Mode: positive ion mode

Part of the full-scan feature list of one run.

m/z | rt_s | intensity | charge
483.400 | 850 | 1.5e1 | -
394.346 | 850 | 1.2e1 | -
443.321 | 850 | 6.1e0 | -
716.544 | 851 | 2.1e1 | -
685.495 | 851 | 1.3e1 | -
707.479 | 851 | 1.1e1 | -
179.071 | 851 | 7.1e0 | -
142.990 | 852 | 2.4e1 | -
149.930 | 853 | 2.3e1 | -
672.517 | 853 | 2.2e1 | -
598.472 | 853 | 1.3e1 | -
102.124 | 853 | 9.1e0 | -
250.858 | 854 | 1.8e1 | -
149.022 | 854 | 1.3e1 | -
391.275 | 855 | 2.0e1 | -
102.006 | 855 | 7.1e0 | -
156.989 | 855 | 7.1e0 | -
135.924 | 855 | 7.1e0 | -
200.977 | 855 | 7.1e0 | -
171.148 | 856 | 9.1e0 | -
291.880 | 857 | 1.3e1 | -
187.922 | 857 | 1.1e1 | -
284.909 | 858 | 1.8e1 | -
364.334 | 858 | 1.3e1 | -
541.432 | 858 | 1.1e1 | -
655.264 | 858 | 7.1e0 | -
221.087 | 858 | 7.0e0 | -
730.574 | 859 | 1.0e1 | -
553.423 | 859 | 1.0e1 | -
439.382 | 859 | 8.1e0 | -
509.395 | 860 | 1.9e1 | -
584.467 | 860 | 1.7e1 | -
153.130 | 860 | 1.4e1 | -
286.908 | 860 | 7.5e0 | -
114.015 | 860 | 6.1e0 | -
527.425 | 861 | 2.4e1 | -
540.430 | 861 | 2.0e1 | -
313.897 | 861 | 1.6e1 | -
128.029 | 862 | 1.1e1 | -
241.883 | 863 | 1.6e1 | -
102.127 | 863 | 1.2e1 | -
746.560 | 864 | 2.4e1 | -
112.518 | 864 | 1.7e1 | -
113.014 | 864 | 1.5e1 | -
153.124 | 864 | 1.2e1 | -
468.371 | 864 | 8.1e0 | -
158.960 | 865 | 1.1e1 | -
223.056 | 865 | 6.4e0 | -
293.883 | 866 | 1.3e1 | -
438.372 | 867 | 2.8e1 | -
452.390 | 867 | 2.7e1 | -
628.498 | 867 | 1.1e1 | -
747.555 | 867 | 9.1e0 | -
184.921 | 867 | 9.1e0 | -
391.272 | 868 | 1.9e1 | -
106.908 | 868 | 1.5e1 | -
172.988 | 868 | 1.3e1 | -
298.077 | 868 | 8.1e0 | -
244.885 | 869 | 1.8e1 | -
135.970 | 870 | 1.8e1 | -
408.360 | 870 | 1.7e1 | -
333.296 | 870 | 9.5e0 | -
133.929 | 870 | 7.4e0 | -
598.444 | 870 | 6.1e0 | -
137.960 | 871 | 9.1e0 | -
185.990 | 871 | 6.1e0 | -
673.502 | 871 | 6.1e0 | -
615.484 | 873 | 1.6e1 | -
528.409 | 873 | 1.3e1 | -
361.233 | 873 | 1.1e1 | -
440.353 | 873 | 1.0e1 | -
281.050 | 874 | 1.6e1 | -
283.258 | 875 | 1.5e1 | -
187.926 | 876 | 1.5e1 | -
483.398 | 876 | 1.1e1 | -
142.990 | 877 | 1.9e1 | -
428.373 | 877 | 1.9e1 | -
137.963 | 877 | 1.2e1 | -
510.421 | 877 | 9.1e0 | -
379.308 | 878 | 7.1e0 | -
685.493 | 878 | 6.4e0 | -
102.508 | 880 | 1.5e1 | -
103.957 | 880 | 1.1e1 | -
428.382 | 881 | 2.8e1 | -
111.519 | 881 | 1.9e1 | -
113.014 | 881 | 1.6e1 | -
108.904 | 881 | 1.6e1 | -
172.982 | 881 | 1.6e1 | -
465.376 | 881 | 6.5e0 | -
110.016 | 881 | 6.1e0 | -
250.858 | 882 | 1.5e1 | -
928.251 | 882 | 1.3e1 | -
236.166 | 882 | 7.1e0 | -
124.963 | 882 | 7.1e0 | -
267.267 | 882 | 7.1e0 | -
482.398 | 883 | 2.7e1 | -
483.410 | 883 | 1.1e1 | -
171.148 | 883 | 1.0e1 | -
297.087 | 884 | 1.7e1 | -
615.477 | 884 | 1.3e1 | -
484.400 | 884 | 1.1e1 | -
394.346 | 884 | 1.1e1 | -
247.870 | 884 | 6.1e0 | -
102.504 | 885 | 1.1e1 | -
111.516 | 885 | 9.1e0 | -
174.958 | 886 | 1.2e1 | -
453.404 | 886 | 7.1e0 | -
458.415 | 887 | 1.9e1 | -
391.277 | 887 | 1.9e1 | -
459.408 | 887 | 8.1e0 | -
103.962 | 888 | 1.0e1 | -
482.837 | 888 | 9.1e0 | -
483.827 | 889 | 5.1e0 | -
141.961 | 890 | 2.2e1 | -
702.537 | 890 | 2.2e1 | -
186.974 | 890 | 1.6e1 | -
158.955 | 890 | 8.1e0 | -
147.930 | 891 | 2.8e1 | -
527.444 | 891 | 1.4e1 | -
746.559 | 891 | 1.2e1 | -
149.022 | 892 | 1.4e1 | -
528.394 | 892 | 8.8e0 | -
540.436 | 893 | 1.7e1 | -
703.538 | 893 | 1.4e1 | -
242.281 | 893 | 8.1e0 | -
102.090 | 894 | 2.4e1 | -
297.077 | 894 | 2.2e1 | -
571.454 | 894 | 1.5e1 | -
556.432 | 894 | 6.1e0 | -
496.422 | 895 | 1.6e1 | -
527.420 | 895 | 1.4e1 | -
185.923 | 895 | 7.1e0 | -
659.515 | 896 | 1.5e1 | -
450.328 | 896 | 9.5e0 | -
485.382 | 896 | 7.1e0 | -
141.956 | 897 | 2.6e1 | -
135.923 | 897 | 8.1e0 | -
297.081 | 898 | 1.3e1 | -
114.958 | 898 | 1.0e1 | -
100.357 | 898 | 6.1e0 | -
153.953 | 898 | 5.1e0 | -
458.412 | 899 | 1.5e1 | -
236.161 | 899 | 8.1e0 | -
284.911 | 900 | 2.2e1 | -
100.958 | 900 | 2.0e1 | -
179.069 | 900 | 1.3e1 | -
128.027 | 900 | 1.0e1 | -
186.978 | 901 | 2.8e1 | -
153.124 | 901 | 2.1e1 | -
133.930 | 901 | 1.6e1 | -
156.988 | 901 | 1.2e1 | -
389.266 | 901 | 5.1e0 | -
482.818 | 902 | 1.3e1 | -
371.315 | 902 | 7.1e0 | -
404.820 | 902 | 5.1e0 | -
141.984 | 903 | 1.6e1 | -
927.232 | 904 | 3.0e1 | 1
452.395 | 904 | 1.9e1 | -
142.988 | 905 | 2.1e1 | -
284.905 | 905 | 1.5e1 | -
449.260 | 905 | 1.2e1 | -
113.013 | 905 | 1.2e1 | -
424.357 | 905 | 7.1e0 | -
703.202 | 906 | 1.4e1 | 1
102.002 | 906 | 9.1e0 | -
505.178 | 906 | 6.1e0 | -
144.980 | 907 | 1.9e1 | -
571.456 | 907 | 1.4e1 | -
177.052 | 907 | 6.1e0 | -
715.197 | 908 | 2.5e1 | -
308.291 | 908 | 2.1e1 | -
199.177 | 908 | 1.2e1 | -
413.301 | 908 | 9.0e0 | -
241.884 | 909 | 2.5e1 | -
103.958 | 909 | 1.9e1 | -
391.287 | 910 | 2.9e1 | -
102.506 | 910 | 2.8e1 | -
111.519 | 910 | 2.5e1 | -
114.957 | 910 | 1.1e1 | -
747.573 | 910 | 1.0e1 | -
102.068 | 910 | 8.3e0 | -
184.924 | 910 | 7.1e0 | -
112.515 | 911 | 1.7e1 | -
512.411 | 911 | 1.1e1 | -
628.481 | 911 | 1.1e1 | -
136.019 | 911 | 9.1e0 | -
170.095 | 912 | 2.1e1 | -
284.909 | 912 | 2.0e1 | -
171.147 | 912 | 1.9e1 | -
454.372 | 912 | 1.9e1 | -
183.961 | 912 | 1.9e1 | -
528.403 | 912 | 1.5e1 | -
313.905 | 912 | 1.5e1 | -
156.985 | 912 | 1.5e1 | -
102.007 | 912 | 1.4e1 | -
702.535 | 913 | 2.8e1 | -
135.970 | 913 | 2.6e1 | -
391.807 | 913 | 7.1e0 | -
223.985 | 914 | 2.6e1 | -
928.245 | 914 | 2.2e1 | -
